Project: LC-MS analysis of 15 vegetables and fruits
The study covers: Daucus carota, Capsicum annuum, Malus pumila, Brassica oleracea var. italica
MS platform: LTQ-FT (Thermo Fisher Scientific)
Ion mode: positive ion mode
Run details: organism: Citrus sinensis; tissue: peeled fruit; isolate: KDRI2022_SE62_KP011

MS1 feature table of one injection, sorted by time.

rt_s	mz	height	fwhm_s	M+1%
2157	967.426	2.4e4	51	-
2157	488.213	2.0e4	20	-
2157	749.422	1.0e4	33	-
2162	567.228	3.6e4	24	-
2162	243.123	3.5e4	19	-
2162	622.255	3.1e4	24	-
2162	402.111	2.6e4	27	-
2162	418.135	2.4e4	32	-
2167	366.285	3.6e4	23	-
2167	674.333	3.3e4	19	-
2172	700.316	9.2e4	18	37
2172	290.138	2.7e4	23	-
2176	433.134	1.2e5	22	-
2176	420.223	1.2e5	16	26
2176	404.118	7.2e4	44	-
2176	369.081	4.6e4	55	-
2176	213.112	3.4e4	16	-
2176	613.215	3.3e4	18	-
2176	625.177	3.3e4	36	-
2176	383.097	3.0e4	37	-
2176	490.229	2.9e4	16	-
2176	177.054	2.1e4	38	-
2176	163.060	7.7e3	16	-
2180	195.065	4.2e4	61	-
2183	1033.302	1.0e5	30	-
2183	682.237	9.0e4	21	-
2183	846.061	1.4e4	40	-
2188	367.159	9.2e4	26	-
2188	959.674	2.2e4	38	-
2188	305.122	2.2e4	35	-
2188	230.102	1.2e4	27	-
2197	340.196	1.2e5	27	-
2197	317.120	5.3e4	22	-
2197	295.139	4.1e4	18	-
2197	735.144	2.9e4	18	-
2197	377.107	2.9e4	23	-
2197	333.095	2.8e4	18	-
2202	611.160	6.8e4	26	31
2202	947.265	4.4e4	23	-
2202	294.263	9.6e3	43	-
2206	418.207	7.6e4	20	-
2206	239.128	7.5e4	20	-
2206	641.171	6.2e4	34	-
2206	489.196	3.3e4	21	-
2206	425.201	3.0e4	28	-
2210	383.097	7.8e4	20	-
2210	446.238	5.1e4	20	-
2210	280.154	3.5e4	20	-
2210	195.087	1.4e4	42	-
2210	254.101	8.5e3	17	-
2214	776.261	7.7e4	18	-
2218	207.159	1.9e4	35	-
2222	750.204	9.3e4	55	-
2222	747.090	8.2e4	47	-
2222	964.826	7.5e4	64	-
2222	962.244	6.9e4	62	-
2222	748.643	6.2e4	32	-
2222	559.142	6.0e4	18	-
2222	457.112	6.0e4	21	-
2222	610.566	5.3e4	47	-
2222	846.071	4.9e4	49	-
2222	594.962	3.8e4	15	-
2222	617.147	3.4e4	18	-
2222	751.771	3.2e4	50	-
2222	366.212	2.5e4	18	-
2222	562.952	2.5e4	120	-
2222	594.862	1.8e4	21	-
2225	475.124	1.1e5	21	-
2225	614.311	6.7e4	62	-
2225	671.965	6.6e4	50	-
2225	967.423	5.2e4	51	-
2225	614.139	4.3e4	14	-
2225	594.929	4.2e4	14	-
2225	615.791	4.1e4	50	-
2225	595.834	1.3e4	24	-
2228	594.997	4.0e4	21	89
2235	839.172	4.1e4	21	-
2238	497.186	1.1e5	21	-
2238	417.176	5.8e4	18	-
2238	599.185	4.7e4	18	-
2238	514.213	4.1e4	15	-
2242	1051.351	9.2e4	15	-
2242	419.133	8.7e4	18	-
2242	781.195	7.7e4	18	-
2242	797.157	7.3e4	22	-
2242	813.206	6.3e4	18	50
2242	788.294	5.5e4	18	-
2246	905.296	7.1e4	22	-
2246	700.316	4.7e4	37	-
2250	331.175	3.8e4	24	-
2252	602.246	5.4e4	17	-
2252	366.212	3.5e4	19	-
2256	564.228	6.6e4	17	-
2256	606.256	5.4e4	17	-
2256	362.196	4.2e4	22	-
2256	357.081	3.1e4	24	-
2261	510.255	2.7e4	24	-
2267	611.199	1.2e5	20	-
2267	627.188	4.7e4	20	-
2267	431.228	2.5e4	18	-
